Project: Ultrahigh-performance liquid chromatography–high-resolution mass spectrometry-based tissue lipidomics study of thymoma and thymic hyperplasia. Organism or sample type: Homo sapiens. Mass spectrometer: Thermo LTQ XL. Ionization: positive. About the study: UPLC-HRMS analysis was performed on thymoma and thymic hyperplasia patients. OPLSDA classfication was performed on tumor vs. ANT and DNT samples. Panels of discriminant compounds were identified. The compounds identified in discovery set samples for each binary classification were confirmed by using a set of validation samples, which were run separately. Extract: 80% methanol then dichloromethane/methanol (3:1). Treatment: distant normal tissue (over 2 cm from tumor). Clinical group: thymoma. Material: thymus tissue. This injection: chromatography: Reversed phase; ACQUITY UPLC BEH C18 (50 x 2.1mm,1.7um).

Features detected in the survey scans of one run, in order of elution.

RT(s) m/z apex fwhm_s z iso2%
59 1001.653 3.4e4 6 1 -
59 365.315 1.4e4 5 - -
59 542.217 1.2e4 7 - -
59 965.527 1.0e4 5 - -
59 934.594 9.9e3 4 - -
59 314.269 9.7e3 5 - -
59 533.708 9.5e3 6 - -
59 953.580 8.8e3 9 - -
59 429.317 6.0e3 5 - -
60 427.356 3.8e4 5 - -
60 445.367 3.4e4 5 1 -
60 550.270 2.3e4 6 - -
60 408.368 1.9e4 5 - -
60 485.358 1.9e4 5 1 -
60 556.338 1.8e4 6 1 -
60 496.699 1.1e4 10 - -
60 120.078 1.0e4 6 - -
60 446.419 1.0e4 6 - -
60 269.184 6.3e3 6 - -
61 305.247 6.1e4 5 1 -
61 337.273 2.3e4 6 - -
61 103.111 1.6e4 51 - -
61 504.342 6.8e3 9 - -
61 730.566 6.5e3 10 - -
61 254.248 5.6e3 5 - -
61 274.280 5.5e3 7 - -
61 198.685 4.6e3 8 - -
62 438.378 3.8e4 10 1 -
62 480.325 3.7e4 7 1 -
62 364.341 2.8e4 5 - -
62 312.362 2.1e4 6 - -
62 468.308 1.9e4 7 - -
62 804.602 1.1e4 10 1 -
62 198.696 9.0e3 21 - -
62 686.538 8.3e3 5 - -
63 394.352 4.3e4 9 1 -
63 292.284 2.3e4 6 - -
63 848.627 1.1e4 6 - -
63 642.513 1.0e4 7 - -
63 275.258 9.5e3 4 - -
63 166.086 8.6e3 17 - -
63 799.555 7.9e3 6 - -
63 466.409 6.0e3 9 - -
64 297.290 7.7e4 5 1 -
64 716.550 2.9e4 6 1 -
64 760.576 2.0e4 6 - -
64 510.354 1.9e4 8 - -
64 777.542 1.7e4 6 2 -
64 598.486 1.2e4 6 - -
64 601.332 1.1e4 7 - -
64 630.237 9.0e3 7 - -
64 583.322 8.6e3 6 - -
64 422.382 7.5e3 7 - -
64 330.300 6.2e3 7 - -
64 617.243 5.0e3 15 - -
64 430.408 4.6e3 9 - -
65 733.517 5.6e4 6 2 -
65 554.175 3.4e4 5 1 15
65 350.326 3.2e4 11 - -
65 482.359 2.9e4 7 1 -
65 755.530 2.8e4 7 2 -
65 325.321 2.6e4 7 - -
65 293.259 1.7e4 5 - -
65 618.358 1.2e4 5 - -
65 582.206 1.2e4 5 - -
65 518.367 1.1e4 5 - -
65 650.438 1.1e4 8 - -
65 456.288 7.3e3 4 - -
65 429.146 6.6e3 10 - -
65 539.383 6.1e3 5 - -
65 358.332 5.6e3 7 - -
65 700.555 5.6e3 10 - -
65 723.295 5.5e3 8 - -
65 136.061 5.3e3 8 - -
65 524.708 5.1e3 5 - -
66 532.338 5.9e4 7 1 -
66 314.341 3.8e4 5 - -
66 672.524 3.7e4 6 1 -
66 643.838 2.1e4 11 2 -
66 508.375 2.1e4 6 1 -
66 438.297 1.5e4 7 - -
66 546.399 1.3e4 6 - -
66 378.357 9.6e3 8 - -
66 650.846 9.2e3 7 - -
66 284.331 9.2e3 5 - -
66 307.226 8.2e3 4 - -
66 801.333 6.5e3 22 - -
66 489.696 6.1e3 8 - -
66 965.579 5.0e3 8 - -
66 275.212 4.7e3 13 - -
66 241.396 3.9e3 9 - -
66 724.279 3.7e3 10 - -
67 628.498 4.4e4 5 1 -
67 429.404 1.8e4 17 - -
67 428.372 1.8e4 6 1 -
67 371.362 9.4e3 5 - -
67 354.336 8.9e3 6 - -
67 438.178 8.6e3 20 - -
67 324.216 6.0e3 9 - -
67 706.269 5.7e3 25 - -
